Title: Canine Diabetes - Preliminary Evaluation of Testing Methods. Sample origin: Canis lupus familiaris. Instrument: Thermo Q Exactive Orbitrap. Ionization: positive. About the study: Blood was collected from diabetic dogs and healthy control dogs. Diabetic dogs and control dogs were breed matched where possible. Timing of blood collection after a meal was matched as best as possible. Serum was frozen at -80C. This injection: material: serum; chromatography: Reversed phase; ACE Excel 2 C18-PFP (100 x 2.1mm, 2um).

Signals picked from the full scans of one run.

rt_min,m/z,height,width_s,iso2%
15.24,149.023,1.5e5,5,-
15.25,90.526,2.6e5,16,-
15.26,91.008,3.0e5,5,-
15.27,89.507,4.0e5,2,-
15.28,356.351,2.3e5,2,-
15.28,338.340,1.7e5,3,-
15.29,89.506,4.0e5,1,-
15.29,110.990,2.7e5,18,-
15.29,280.263,2.1e5,7,-
15.30,89.507,4.0e5,2,-
15.30,89.008,4.3e5,2,-
15.30,92.503,2.8e5,19,-
15.30,81.520,2.1e5,7,-
15.32,89.507,4.7e5,2,-
15.32,91.008,3.0e5,6,-
15.33,89.008,3.8e5,2,-
15.34,81.045,3.3e5,3,-
15.34,87.092,1.7e5,4,-
15.35,108.068,1.9e5,1,-
15.36,356.351,2.0e5,3,-
15.36,70.991,1.6e5,5,-
15.36,89.507,3.8e5,2,-
15.37,226.158,5.7e5,2,-
15.38,113.071,9.0e5,3,-
15.38,74.060,4.4e5,19,-
15.38,128.118,4.1e5,1,-
15.38,123.079,1.6e5,1,-
15.39,89.507,4.3e5,3,-
15.40,70.991,1.6e5,1,-
15.40,89.008,3.9e5,5,-
15.41,84.064,6.1e5,7,-
15.41,350.325,1.6e5,4,-
15.42,70.991,1.6e5,2,-
15.43,81.520,2.1e5,4,-
15.43,113.071,8.0e5,2,-
15.43,89.507,4.4e5,2,-
15.44,251.200,1.6e5,3,-
15.45,835.601,3.1e5,108,-
15.45,335.150,3.6e5,3,41
15.46,279.231,4.3e5,3,-
15.47,279.158,1.6e5,4,-
15.47,89.008,4.3e5,1,-
15.48,89.507,3.8e5,3,-
15.49,91.008,2.9e5,6,-
15.49,81.520,1.9e5,3,-
15.50,89.008,4.2e5,3,-
15.50,84.064,6.1e5,9,-
15.50,433.763,3.9e5,63,-
15.50,81.045,3.8e5,5,-
15.50,70.991,1.6e5,3,-
15.52,81.520,1.9e5,2,-
15.52,91.008,3.0e5,2,-
15.54,89.507,4.1e5,3,-
15.54,256.299,1.6e5,6,-
15.55,81.520,1.9e5,2,-
15.56,110.990,3.0e5,12,-
15.57,91.008,2.9e5,2,-
15.57,91.005,1.5e5,1,-
15.58,89.008,4.3e5,5,-
15.61,89.507,4.2e5,2,-
15.61,91.008,3.3e5,3,-
15.61,110.988,2.7e5,7,-
15.61,118.028,2.6e5,142,-
15.61,81.520,1.7e5,2,-
15.61,92.503,2.9e5,4,-
15.62,81.520,1.7e5,1,-
15.65,91.008,2.6e5,1,-
15.66,434.762,1.9e5,66,-
15.66,559.130,1.6e5,3,-
15.66,554.175,8.6e5,3,36
15.66,519.138,1.8e5,3,33
15.66,371.100,3.0e5,3,-
15.66,92.503,2.5e5,1,-
15.66,331.189,2.1e5,2,-
15.67,81.520,1.8e5,1,-
15.67,81.045,3.5e5,6,-
15.67,87.092,2.1e5,2,-
15.69,81.520,1.6e5,1,-
15.71,91.008,3.2e5,5,-
15.71,89.507,4.1e5,5,-
15.71,434.262,1.9e5,65,-
15.72,81.520,1.8e5,2,-
15.72,436.230,1.8e5,86,-
15.72,256.915,1.8e5,78,-
15.73,89.008,4.5e5,5,-
15.73,89.507,3.8e5,1,-
15.75,100.510,8.6e5,145,-
15.76,89.507,3.7e5,2,-
15.76,81.520,1.7e5,2,-
15.77,89.008,4.2e5,1,-
15.77,270.278,1.7e5,3,-
15.77,81.045,4.3e5,3,-
15.77,123.079,1.9e5,2,-
15.77,111.054,1.6e5,2,-
15.78,858.599,2.9e5,34,-
15.78,70.991,2.0e5,1,-
15.78,81.520,1.7e5,2,-
15.79,84.064,6.4e5,5,-
15.79,813.610,3.1e5,119,-
15.79,367.188,1.9e5,3,-
15.80,127.111,4.7e5,3,-
15.80,422.289,3.9e5,3,-
15.80,89.507,3.7e5,2,-
15.80,427.244,3.1e5,3,-
15.80,405.262,2.9e5,3,-
15.81,70.991,2.0e5,5,-
15.82,84.064,5.9e5,10,-
15.84,128.118,5.3e5,3,-
15.84,89.008,4.4e5,4,-
15.84,128.082,2.4e5,3,-
15.84,112.086,2.2e5,8,-
15.84,89.507,3.7e5,1,-
15.85,81.520,1.7e5,1,-
15.85,284.910,1.9e5,93,-
15.86,400.341,7.5e5,6,-
15.86,89.008,4.0e5,2,-
15.87,89.507,3.6e5,1,-
15.88,401.344,2.2e5,7,-
15.88,70.991,1.7e5,2,-
15.88,111.051,3.1e5,73,-
15.89,91.008,3.5e5,9,-
15.89,89.008,4.0e5,2,-
15.91,89.507,3.4e5,3,-
15.91,92.503,3.0e5,20,-
15.91,91.008,3.3e5,1,-
15.92,352.177,3.3e5,3,48
15.92,452.239,2.4e5,37,-
15.92,111.091,3.9e5,45,-
15.93,371.357,1.6e5,52,-
15.93,89.008,4.2e5,3,-
15.93,89.507,3.9e5,3,-
15.94,91.008,3.3e5,2,-
15.94,81.520,1.8e5,5,-
15.96,361.166,5.8e5,3,39
15.97,81.045,4.5e5,5,-
15.97,111.054,1.7e5,4,-
15.97,305.247,1.1e6,3,2
15.98,91.008,3.5e5,3,-
15.98,108.068,1.7e5,2,-
15.99,81.045,4.6e5,3,-
15.99,89.008,4.0e5,3,-
16.00,89.507,3.8e5,2,-
16.02,103.086,6.5e5,3,-
16.02,315.252,6.3e5,3,-
16.02,87.092,3.6e5,2,-
16.02,70.991,1.7e5,2,-
16.03,89.008,3.9e5,2,-
16.04,81.520,1.6e5,2,-
16.04,426.357,8.9e5,7,-
16.04,269.226,3.7e5,3,-
16.05,89.507,3.5e5,3,-
16.06,70.991,1.7e5,2,-
16.06,331.283,1.7e5,3,-
16.06,140.995,3.0e5,141,-
16.06,255.645,2.6e5,3,-
16.06,716.520,1.5e5,21,-
16.07,84.064,6.1e5,6,-
16.08,389.267,1.6e5,3,-
16.09,92.006,1.6e5,1,-
16.09,81.520,1.6e5,1,-
16.10,92.503,3.0e5,7,-
16.10,89.507,2.8e5,1,-
16.11,74.060,4.9e5,39,-
16.11,126.102,4.1e5,6,-
16.11,108.068,1.8e5,3,-
16.11,81.520,1.7e5,1,-
16.12,110.071,1.1e6,56,-
16.12,111.142,1.6e5,3,-
16.12,163.097,1.8e5,6,-
16.12,127.111,4.6e5,3,-
16.12,103.050,2.6e5,208,-
16.13,87.092,4.0e5,2,-
16.13,742.533,1.8e5,20,-
16.13,70.991,1.7e5,2,-
16.14,99.055,6.9e5,5,-
16.14,84.064,6.3e5,22,-
16.14,140.082,4.2e5,3,-
16.14,153.113,2.0e5,6,-
16.15,91.008,3.8e5,15,-
16.15,81.520,1.9e5,2,-
16.16,89.008,3.5e5,1,-
16.17,70.991,1.8e5,2,-
16.19,70.991,1.6e5,3,-
16.20,834.597,6.1e5,114,-
16.20,140.068,1.9e5,47,-
16.21,263.236,1.9e5,3,-
16.21,828.549,3.4e5,10,-
16.21,92.503,3.0e5,6,-
16.21,804.550,6.2e5,5,-
16.21,830.564,4.7e5,5,-
16.22,281.247,5.0e5,3,-
16.23,90.977,1.9e5,21,-
16.25,87.092,2.4e5,4,-
16.25,91.008,3.6e5,6,-
16.25,81.520,1.6e5,2,-
16.26,89.008,3.8e5,4,-
16.26,103.086,3.8e5,3,-
16.26,81.045,5.3e5,4,-
16.26,87.055,2.3e5,20,-
16.26,101.034,1.8e5,2,-
16.28,282.278,8.4e5,6,-
16.28,101.509,1.6e5,65,-
16.29,81.520,1.6e5,2,-
16.30,89.507,3.3e5,2,-
16.30,165.091,1.7e5,13,-
16.31,423.250,4.1e5,8,42
16.32,100.510,8.8e5,48,-
16.32,89.008,3.7e5,4,-
16.32,92.503,2.9e5,3,-
16.33,114.016,9.8e5,142,-
16.33,81.045,5.1e5,1,-
16.33,89.008,3.8e5,1,-
16.33,286.228,3.2e5,3,-
16.34,81.520,1.7e5,1,-
16.35,89.008,3.4e5,1,-
16.35,89.507,3.1e5,4,-
16.36,91.008,3.0e5,2,-
16.37,70.991,1.8e5,10,-
16.37,110.989,3.1e5,6,-
16.37,87.092,2.6e5,6,-
16.38,81.520,1.7e5,2,-
16.39,91.008,2.8e5,2,-
16.40,113.071,1.1e6,1,-
16.40,128.118,5.4e5,1,-
16.40,81.045,4.5e5,1,-
16.40,122.071,3.9e5,28,-
16.40,108.068,2.1e5,1,-
16.40,123.079,2.0e5,1,-
16.41,89.008,3.6e5,5,-
16.41,89.507,3.1e5,3,-
16.42,89.507,3.3e5,2,-
16.43,91.008,2.9e5,2,-
16.43,100.014,1.8e5,73,-
16.44,433.763,3.6e5,41,-
16.44,70.991,1.6e5,2,-
16.45,731.604,6.1e5,51,14
16.45,74.060,4.5e5,11,-
16.45,92.503,2.9e5,18,-
16.46,357.300,3.0e5,28,-
16.46,91.008,3.2e5,2,-
16.46,366.305,2.1e5,31,-
16.47,84.064,5.6e5,4,-
16.47,89.008,3.8e5,3,-
16.47,89.507,3.2e5,4,-
16.47,110.989,3.0e5,13,-
16.48,81.520,1.6e5,4,-
16.48,419.747,1.6e5,25,-
16.49,434.263,1.9e5,34,-
16.50,90.504,3.9e5,125,-
16.51,91.008,3.3e5,2,-
16.52,89.507,2.8e5,2,-
16.53,70.991,1.9e5,8,-
16.53,89.507,2.5e5,1,-
16.54,81.520,1.6e5,2,-
16.54,81.045,3.6e5,3,-
16.54,108.068,1.6e5,2,-
16.54,87.092,2.6e5,1,-
16.55,89.008,3.3e5,3,-
16.55,724.525,1.6e5,18,-
16.56,91.008,3.1e5,3,-
16.57,89.008,3.2e5,2,-
16.57,91.008,3.2e5,1,-
16.58,89.507,3.2e5,3,-
16.59,91.502,1.7e5,88,-
16.60,84.064,6.0e5,6,-
16.61,391.283,1.2e6,6,-
16.61,81.045,2.4e5,3,-
16.61,91.008,3.0e5,5,-
16.61,285.645,1.6e5,5,-
16.62,84.064,6.0e5,2,-
16.62,89.507,3.4e5,4,-
16.62,81.520,1.5e5,2,-
16.63,149.023,1.9e5,7,-
16.63,143.958,2.5e5,48,-
16.64,89.008,3.0e5,2,-
16.64,85.076,8.9e5,1,-
16.64,70.991,1.7e5,3,-
16.65,85.076,8.2e5,1,-
16.65,81.045,2.3e5,5,-
16.65,128.118,1.9e5,1,-
16.67,81.520,1.6e5,3,-
16.68,434.762,1.9e5,39,-
16.68,628.193,6.6e5,3,40
16.68,89.008,3.6e5,6,-
16.69,89.507,3.6e5,4,-
16.69,92.503,2.8e5,3,-
16.70,85.076,3.6e5,1,-
16.70,141.983,2.7e5,142,-
16.70,420.754,1.8e5,28,-
16.71,111.051,3.1e5,26,-
16.71,84.064,7.1e5,6,-
16.73,89.507,3.1e5,1,-
16.73,358.367,3.1e5,6,-
16.73,81.520,1.7e5,3,-
16.73,787.602,4.7e5,115,-
16.74,110.990,2.9e5,6,-
16.74,139.988,6.8e5,141,-
16.74,81.045,2.7e5,3,-
16.75,89.507,3.6e5,1,-
16.75,111.519,8.0e5,20,-
16.75,92.503,2.7e5,2,-
16.75,111.049,2.3e5,1,-
16.75,226.179,1.6e5,2,-
16.75,91.008,3.1e5,5,-
16.75,85.076,2.6e5,1,-
16.75,408.249,2.4e5,28,-
16.76,786.597,1.1e6,95,-
16.76,228.195,4.1e5,3,-
16.76,70.991,1.9e5,3,-
16.76,836.614,6.9e5,70,-
16.76,772.583,1.8e5,72,-
16.77,761.585,7.3e5,54,-
16.77,837.618,3.7e5,51,-
16.77,744.549,2.3e5,54,-
16.78,145.985,2.1e5,30,-
16.78,113.070,1.8e5,1,-
16.78,89.507,3.7e5,2,-
16.78,762.590,2.2e5,51,-
16.79,89.008,3.6e5,4,-
16.79,789.617,2.4e5,100,-
16.79,794.609,1.7e5,36,-
16.79,111.051,2.8e5,2,-
16.79,408.746,2.1e5,25,-
16.80,70.991,1.7e5,1,-
16.80,750.542,1.7e5,15,-
16.80,84.064,8.3e5,9,-
16.80,81.520,1.6e5,3,-
16.80,103.955,1.9e5,16,-
16.81,91.008,3.3e5,2,-
16.81,110.989,3.0e5,6,-
16.82,792.592,1.9e5,72,-
16.83,81.045,3.3e5,1,-
16.83,111.066,1.8e5,19,-
16.83,143.081,2.7e5,119,-
16.84,74.060,6.0e5,26,-
16.84,788.613,5.2e5,125,-
16.84,757.556,3.2e5,29,-
16.84,111.053,2.1e5,3,-
16.84,89.008,3.1e5,3,-
16.85,81.045,2.9e5,2,-
16.86,91.008,3.3e5,2,-
16.87,89.008,2.6e5,2,-
16.88,756.552,6.2e5,30,-
16.88,804.551,4.9e5,13,-
16.89,91.008,2.9e5,2,-
16.90,111.051,2.8e5,6,-
16.90,81.520,1.9e5,2,-
16.90,102.074,3.8e5,23,-
16.90,91.008,2.6e5,1,-
16.91,108.081,2.1e5,19,-
16.92,110.990,2.8e5,5,-
16.92,181.014,2.5e5,46,-
16.92,134.032,1.5e5,17,-
16.92,133.530,1.3e6,48,-
16.92,228.007,7.4e5,28,-
16.92,91.008,3.4e5,1,-
16.92,92.503,2.5e5,6,-
16.92,81.520,1.9e5,2,-
16.92,152.046,1.7e5,17,-
16.93,89.008,2.7e5,3,-
16.93,109.022,2.5e5,17,-
16.93,102.066,1.9e5,17,-
16.93,104.107,1.6e5,12,-
16.94,91.008,2.8e5,2,-
16.94,103.955,1.8e5,11,-
16.95,248.170,1.9e5,36,-
16.95,81.520,1.9e5,1,-
16.96,123.091,4.3e5,25,-
16.96,228.195,3.6e5,3,-
16.96,125.082,5.1e5,127,-
16.96,134.529,3.4e5,27,-
16.97,188.978,3.4e5,47,-
16.97,94.065,1.9e5,20,-
16.97,165.113,4.4e5,105,-
16.97,182.022,1.8e5,27,-
16.98,407.747,5.0e5,27,-
16.98,185.989,3.1e5,47,-
16.98,111.051,2.9e5,3,-
16.98,270.315,2.4e5,4,-
16.98,122.096,2.1e5,31,-
16.99,133.033,1.1e6,37,-
16.99,89.008,3.3e5,4,-
16.99,91.008,2.9e5,2,-
16.99,88.076,1.9e5,121,-
16.99,81.520,1.9e5,2,-
17.01,84.064,8.9e5,12,-
17.01,100.039,1.0e6,2,-
17.01,139.074,2.2e5,4,-
17.01,119.081,2.0e5,13,-
17.02,124.050,3.6e5,2,-
17.02,74.060,7.6e5,8,-
17.02,154.097,3.3e5,4,-
17.02,165.077,2.1e5,5,-
17.02,175.098,1.7e5,2,-
17.02,148.087,1.0e6,5,-
17.02,136.087,9.9e5,5,-
17.02,108.056,5.7e5,6,-
17.02,200.092,3.2e5,4,-
17.02,178.084,2.8e5,3,-
17.02,114.068,2.4e5,3,-
